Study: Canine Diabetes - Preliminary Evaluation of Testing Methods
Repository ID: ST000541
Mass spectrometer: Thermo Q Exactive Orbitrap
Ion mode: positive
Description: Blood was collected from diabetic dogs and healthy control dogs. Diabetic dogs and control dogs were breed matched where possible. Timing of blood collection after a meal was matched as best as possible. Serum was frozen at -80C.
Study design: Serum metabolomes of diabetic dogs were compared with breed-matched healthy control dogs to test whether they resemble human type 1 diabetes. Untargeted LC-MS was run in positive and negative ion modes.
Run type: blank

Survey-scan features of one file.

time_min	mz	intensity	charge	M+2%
0.06	171.0621	3.1e5	-	-
0.06	152.0675	3.8e5	-	-
0.06	154.0831	3.7e5	-	-
0.06	153.0514	3.5e5	-	-
0.06	153.0884	3.2e5	-	-
0.06	140.0566	3.0e5	-	-
0.06	156.0511	2.9e5	-	-
0.06	139.0722	2.7e5	-	-
0.06	137.0566	2.6e5	-	-
0.06	166.0833	2.1e5	-	-
0.06	132.1017	2.0e5	-	-
0.06	103.0613	1.9e5	-	-
0.06	100.0505	1.7e5	-	-
0.06	168.0988	1.7e5	-	-
0.06	152.0566	1.7e5	-	-
0.06	165.5288	1.3e5	-	-
0.06	143.0561	1.1e5	-	-
0.06	119.5168	9.9e4	-	-
0.06	86.0964	4.8e5	-	-
0.06	780.5500	4.8e5	-	-
0.06	369.3507	4.7e5	-	-
0.06	788.6134	4.4e5	1	-
0.06	125.0818	3.8e5	-	-
0.06	834.5975	3.8e5	-	-
0.06	794.6062	3.5e5	1	-
0.06	205.0166	3.3e5	-	-
0.06	756.5514	3.2e5	-	-
0.06	121.0507	3.2e5	-	-
0.06	97.0760	3.1e5	-	-
0.06	796.5824	3.1e5	-	-
0.06	90.9766	3.0e5	-	-
0.06	92.5030	3.0e5	-	-
0.06	165.1132	2.9e5	-	-
0.06	429.7397	2.5e5	-	-
0.06	768.5900	2.2e5	-	-
0.06	320.8844	2.0e5	-	-
0.06	84.0555	1.8e5	-	-
0.06	151.0722	1.8e5	-	-
0.06	88.0504	1.7e5	-	-
0.06	115.0612	1.5e5	-	-
0.06	425.7561	1.5e5	-	-
0.06	120.5124	1.3e5	-	-
0.06	155.9735	1.2e5	-	-
0.06	276.8965	1.1e5	-	-
0.06	95.0604	1.1e5	-	-
0.06	116.0452	9.9e4	-	-
0.06	120.0147	4.9e5	-	-
0.06	166.0970	4.0e5	-	-
0.06	406.2486	3.5e5	-	-
0.06	254.9148	3.3e5	-	-
0.06	445.7704	3.0e5	-	-
0.06	125.0706	3.0e5	-	-
0.06	78.9987	2.7e5	-	-
0.06	115.0502	2.6e5	-	-
0.06	419.2518	2.5e5	-	-
0.06	115.0862	2.5e5	-	-
0.06	87.0553	2.5e5	-	-
0.06	108.5178	2.4e5	-	-
0.06	126.0660	2.2e5	-	-
0.06	506.3602	2.1e5	-	-
0.06	430.7457	2.1e5	-	-
0.06	143.0810	2.1e5	-	-
0.06	478.3283	1.9e5	-	-
0.06	142.9909	1.8e5	-	-
0.06	145.9540	1.8e5	-	-
0.06	130.0970	1.7e5	-	-
0.06	123.0911	1.7e5	-	-
0.06	165.9827	1.6e5	-	-
0.06	241.8832	1.4e5	-	-
0.06	93.5031	1.3e5	-	-
0.06	209.9455	1.2e5	-	-
0.06	223.0140	9.8e4	-	-
0.07	91.0084	4.2e5	-	-
0.07	118.0277	3.8e5	-	-
0.07	133.5299	3.5e5	-	-
0.07	228.0067	3.2e5	-	-
0.07	70.9910	2.7e5	-	-
0.07	108.0810	2.4e5	-	-
0.07	185.9825	2.4e5	-	-
0.07	116.5292	1.8e5	-	-
0.07	126.0330	1.8e5	-	-
0.07	92.0063	1.7e5	-	-
0.07	79.9965	1.5e5	-	-
0.07	115.9640	1.3e5	-	-
0.07	125.1072	1.1e5	-	-
0.07	190.9780	6.7e4	-	-
0.07	87.0040	4.8e5	-	-
0.07	300.9197	4.8e5	-	-
0.07	234.9558	4.4e5	-	-
0.07	201.9904	4.2e5	-	-
0.07	327.9178	4.0e5	-	-
0.07	138.4949	3.9e5	1	-
0.07	122.9638	3.8e5	-	-
0.07	77.0009	3.5e5	-	-
0.07	271.9155	3.3e5	-	-
0.07	163.4908	3.2e5	-	-
0.07	96.5143	3.1e5	-	-
0.07	196.0164	3.1e5	-	-
0.07	147.9756	2.9e5	-	-
0.07	95.0437	2.8e5	-	-
0.07	161.0021	2.6e5	-	-
0.07	116.1067	2.3e5	-	-
0.07	96.9604	2.3e5	-	-
0.07	119.5226	2.3e5	-	-
0.07	108.0227	2.0e5	-	-
0.07	312.9421	2.0e5	-	-
0.07	72.9369	8.5e4	-	-
0.07	104.5319	7.2e4	-	-
0.07	108.0151	7.1e4	-	-
0.07	147.9701	4.0e5	-	-
0.07	119.0134	3.7e5	-	-
0.07	149.9876	3.7e5	-	-
0.07	167.9981	3.5e5	-	-
0.07	223.9877	3.0e5	-	-
0.07	125.5293	1.8e5	-	-
0.07	178.9902	1.2e5	-	-
0.07	142.9773	1.2e5	-	-
0.07	193.5034	7.8e4	-	-
0.08	126.9718	2.6e5	-	-
0.08	169.9972	1.9e5	-	-
0.08	156.9656	1.9e5	-	-
0.08	164.9940	1.3e5	-	-
0.08	190.9929	9.0e4	-	-
0.08	139.0176	2.7e5	-	-
0.08	226.9511	8.3e4	-	-
0.08	197.9918	8.2e4	-	-
0.09	75.0553	1.6e5	-	-
0.09	226.9742	9.1e4	-	-
0.09	93.0212	6.6e4	-	-
0.09	149.0298	6.6e4	-	-
0.09	104.0704	1.4e5	-	-
0.10	218.9835	9.7e4	-	-
0.10	211.0020	1.0e5	-	-
0.10	114.0732	8.9e4	-	-
0.10	96.0443	7.4e4	-	-
0.10	172.9768	1.8e5	-	-
0.10	193.9732	6.5e4	-	-
0.11	122.0599	1.2e5	-	-
0.11	72.0445	9.4e4	-	-
0.11	186.0182	7.5e4	-	-
0.12	85.0397	6.8e4	-	-
0.12	90.5488	6.6e4	-	-
0.12	76.0393	1.3e5	-	-
0.12	129.9796	9.6e4	-	-
0.12	97.0396	1.2e5	-	-
0.12	217.9978	1.0e5	-	-
0.13	86.0600	2.4e5	-	-
0.13	130.0862	1.9e5	-	-
0.13	108.0444	1.7e5	-	-
0.13	80.0495	1.3e5	-	-
0.13	112.0756	1.2e5	-	-
0.13	255.9432	9.2e4	-	-
0.13	144.1017	8.0e4	-	-
0.14	116.0785	2.3e5	-	-
0.14	163.0454	1.8e5	-	-
0.14	84.0444	1.7e5	-	-
0.14	120.0442	7.3e4	-	-
0.15	176.9716	4.0e5	-	-
0.15	161.0497	1.4e5	-	-
0.15	105.0448	6.8e4	-	-
0.15	99.0804	3.8e5	-	-
0.15	91.5423	9.9e4	-	-
0.16	123.0552	9.4e4	-	-
0.16	97.0648	2.8e5	-	-
0.16	81.0699	1.7e5	-	-
0.16	113.5286	1.0e5	-	-
0.16	121.0647	9.2e4	-	-
0.16	95.0855	1.7e5	-	-
0.16	96.0024	1.7e5	-	-
0.16	110.0601	8.8e4	-	-
0.17	181.0080	6.7e4	-	-
0.17	100.0756	1.7e5	-	-
0.17	113.0345	1.5e5	-	-
0.17	185.1532	1.4e5	-	-
0.17	190.0027	1.3e5	-	-
0.17	126.0549	1.3e5	-	-
0.17	124.0394	1.0e5	-	-
0.17	145.0856	8.8e4	-	-
0.18	157.1220	4.6e5	1	-
0.18	85.0284	3.6e5	-	-
0.18	102.0912	3.1e5	-	-
0.18	116.0705	2.9e5	-	-
0.18	171.1376	2.7e5	-	-
0.18	139.0752	2.3e5	-	-
0.18	130.0940	1.3e5	-	-
0.18	98.0601	1.1e5	-	-
0.18	123.0803	1.0e5	-	-
0.18	199.1688	9.5e4	-	-
0.18	185.1168	7.3e4	-	-
0.18	113.0960	4.4e5	-	-
0.18	114.0549	4.4e5	1	-
0.18	85.0648	4.2e5	-	-
0.18	112.0392	1.7e5	-	-
0.18	123.1167	1.4e5	-	-
0.18	71.0492	1.2e5	-	-
0.18	83.0855	1.2e5	-	-
0.18	152.9468	1.2e5	-	-
0.18	169.1220	1.1e5	-	-
0.18	97.1011	7.1e4	-	-
0.18	89.0597	1.2e5	-	-
0.19	145.0492	1.1e5	-	-
0.20	122.0366	8.8e4	-	-
0.20	143.0701	2.9e5	-	-
0.20	186.9559	2.8e5	-	-
0.20	163.0596	1.3e5	-	-
0.20	109.1011	2.8e5	-	-
0.20	125.0596	2.5e5	-	-
0.20	83.0491	1.7e5	-	-
0.20	148.0390	7.4e4	-	-
0.21	99.0441	4.7e5	1	-
0.21	141.1271	1.6e5	-	-
0.21	171.1012	1.3e5	-	-
0.21	144.1096	8.4e4	-	-
0.21	117.0545	4.6e5	1	-
0.21	141.0908	4.3e5	1	-
0.22	127.1116	3.9e5	-	-
0.22	108.0210	1.1e5	-	-
0.22	139.1116	2.7e5	-	-
0.22	155.1063	2.2e5	-	-
0.22	131.0701	1.9e5	-	-
0.22	153.1271	1.5e5	-	-
0.22	131.1064	7.7e4	-	-
0.22	119.0603	7.0e4	-	-
0.22	137.0960	6.6e4	-	-
0.23	111.0439	2.4e5	-	-
0.23	203.0334	2.1e5	-	-
0.23	149.0360	1.5e5	-	-
0.23	153.0907	1.4e5	-	-
0.23	124.0391	8.3e4	-	-
0.23	102.0548	3.4e5	-	-
0.23	88.0393	2.9e5	-	-
0.23	104.0341	1.4e5	-	-
0.23	155.1427	9.5e4	-	-
0.24	130.0497	1.4e5	-	-
0.24	109.0647	9.5e4	-	-
0.25	100.0392	2.9e5	-	-
0.25	157.0857	2.1e5	-	-
0.25	102.0206	1.2e5	-	-
0.25	107.0490	1.1e5	-	-
0.25	141.0545	9.3e4	-	-
0.25	167.1062	8.4e4	-	-
0.25	128.0704	2.8e5	-	-
0.25	103.0753	9.6e4	-	-
0.26	177.9794	3.4e5	-	-
0.26	115.0390	2.7e5	-	-
0.26	135.0206	8.3e4	-	-
0.26	125.0233	7.3e4	-	-
0.26	145.1220	6.7e4	-	-
0.26	142.9617	1.2e5	-	-
0.26	117.5416	8.7e4	-	-
0.27	118.0498	1.1e5	-	-
0.28	142.9614	1.1e5	-	-
0.28	117.0909	9.0e4	-	-
0.29	202.9955	7.2e4	-	-
0.30	142.9612	1.4e5	-	-
0.30	73.0284	6.9e4	-	-
0.30	129.0547	3.5e5	-	-
0.30	132.0653	6.8e4	-	-
0.31	103.0389	2.9e5	-	-
0.33	142.9617	1.4e5	-	-
0.35	141.9778	7.8e4	-	-
0.35	157.9928	9.0e4	-	-
0.36	144.0653	1.2e5	-	-
0.37	120.0766	1.7e5	-	-
0.37	142.9613	1.4e5	-	-
0.40	107.9503	7.6e4	-	-
0.43	142.9616	1.2e5	-	-
0.46	142.9612	1.1e5	-	-
0.47	126.0271	7.3e4	-	-
0.47	142.9615	1.2e5	-	-
0.48	147.9895	6.8e4	-	-
0.51	142.9615	1.4e5	-	-
0.54	158.9995	1.1e5	-	-
0.54	72.9862	7.0e4	-	-
0.54	149.0023	4.6e5	-	-
0.54	199.0289	4.4e5	1	-
0.54	171.0341	4.4e5	-	-
0.54	119.0395	4.0e5	-	-
0.54	88.9808	3.7e5	-	-
0.54	149.0136	3.3e5	-	-
0.54	179.9898	3.1e5	-	-
0.54	181.0102	2.9e5	-	-
0.54	204.0263	2.9e5	1	-
0.54	165.0447	2.2e5	-	-
0.54	139.0292	2.2e5	-	-
0.54	190.0287	2.1e5	-	-
0.54	209.0050	1.9e5	-	-
0.54	194.0420	1.9e5	-	-
0.54	208.9544	1.6e5	-	-
0.54	162.0451	1.6e5	-	-
0.54	177.0084	1.5e5	-	-
0.54	163.0177	1.1e5	-	-
0.54	204.9678	1.1e5	-	-
0.54	186.0335	8.9e4	-	-
0.54	263.9868	8.3e4	-	-
0.54	272.9424	8.1e4	-	-
0.54	189.0444	8.1e4	-	-
0.54	128.9738	7.7e4	-	-
0.54	121.0203	7.5e4	-	-
0.54	356.9393	7.1e4	-	-
0.54	190.9437	7.0e4	-	-
0.55	250.9552	4.7e5	-	-
0.55	116.9757	4.7e5	-	-
0.55	162.0338	4.6e5	-	-
0.55	121.0074	4.2e5	-	-
0.55	225.9952	3.5e5	-	-
0.55	201.9918	3.0e5	-	-
0.55	161.9973	2.5e5	-	-
0.55	139.0179	2.4e5	-	-
0.55	194.9656	2.3e5	-	-
0.55	202.9795	2.0e5	-	-
0.55	156.9741	1.9e5	-	-
0.55	212.9636	1.6e5	-	-
0.55	137.0502	1.5e5	-	-
0.55	96.0236	1.3e5	-	-
0.55	167.0238	1.0e5	-	-
0.55	171.0261	8.9e4	-	-
0.55	173.9981	8.7e4	-	-
0.55	235.9795	7.1e4	-	-
0.55	152.0132	3.6e5	-	-
0.55	216.0110	2.6e5	-	-
0.55	247.9427	2.5e5	-	-
0.55	231.9703	1.9e5	-	-
0.55	162.9815	1.5e5	-	-
0.55	179.0124	1.2e5	-	-
0.55	180.0558	1.0e5	-	-
0.55	328.9446	9.5e4	-	-
0.55	235.9919	7.6e4	-	-
0.55	131.0049	6.9e4	-	-
0.55	185.9683	6.8e4	-	-
0.55	131.0450	6.7e4	-	-
0.55	234.9508	1.1e5	-	-
0.55	178.9760	9.9e4	-	-
0.55	198.9998	9.0e4	-	-
0.55	196.9611	6.9e4	-	-
0.57	127.0388	1.7e5	-	-
0.57	90.0197	1.1e5	-	-
0.57	169.9758	7.9e4	-	-
0.57	223.9283	7.7e4	-	-
0.57	271.9156	7.5e4	-	-
0.58	109.9786	3.9e5	-	-
0.58	192.9758	3.1e5	1	71
0.58	161.9689	3.1e5	-	-
0.58	139.4970	2.5e5	-	-
0.58	79.5195	2.4e5	-	-
0.58	130.4918	2.3e5	-	-
0.58	140.9615	2.3e5	-	-
0.58	102.5354	2.0e5	-	-
0.58	142.9617	1.9e5	-	-
0.58	168.0244	1.9e5	-	-
0.58	129.9793	1.7e5	-	-
0.58	88.5248	1.7e5	-	-
0.58	182.9019	1.7e5	-	-
0.58	156.0139	1.6e5	-	-
0.58	98.4706	1.6e5	-	-
0.58	91.5423	1.4e5	-	-
0.58	102.9893	1.3e5	-	-
0.58	104.5233	1.1e5	-	-
0.58	214.9168	8.9e4	-	-
0.58	88.5208	8.8e4	-	-
0.58	117.4840	8.4e4	-	-
0.58	208.9897	8.2e4	-	-
0.58	149.0298	6.8e4	-	-
0.58	255.9437	6.6e4	-	-
0.58	130.9323	6.5e4	-	-
0.58	174.0245	6.5e4	-	-
0.58	153.9482	4.9e5	-	-
0.58	92.5223	4.8e5	-	-
0.58	140.0296	3.6e5	-	-
0.58	169.9599	3.3e5	1	69
0.58	157.9736	2.9e5	-	-
0.58	86.9927	2.7e5	-	-
0.58	199.9962	2.4e5	-	-
0.58	104.0085	2.1e5	-	-
0.58	132.9980	2.1e5	-	-
0.58	91.0243	2.1e5	-	-
0.58	83.5359	1.9e5	-	-
0.58	107.4758	1.9e5	-	-
0.58	94.0451	1.8e5	-	-
0.58	97.5337	1.8e5	-	-
0.58	233.9660	1.7e5	-	-
0.58	118.4842	1.6e5	-	-
0.58	83.0372	1.5e5	-	-
0.58	163.9645	1.5e5	-	-
0.58	91.5238	1.3e5	-	-
0.58	93.0154	1.3e5	-	-
0.58	81.0143	1.2e5	-	-
0.58	127.4893	1.2e5	-	-
0.58	100.0244	1.1e5	-	-
0.58	108.9875	1.0e5	-	-
0.58	117.9835	1.0e5	-	-
0.58	123.0136	9.2e4	-	-
0.58	70.5142	9.1e4	-	-
0.58	146.9439	9.0e4	-	-
0.58	80.9925	8.2e4	-	-
0.58	142.9773	7.5e4	-	-
0.58	98.0135	7.5e4	-	-
0.58	142.9898	7.3e4	-	-
0.58	100.5291	7.0e4	-	-
0.58	73.5317	6.7e4	-	-
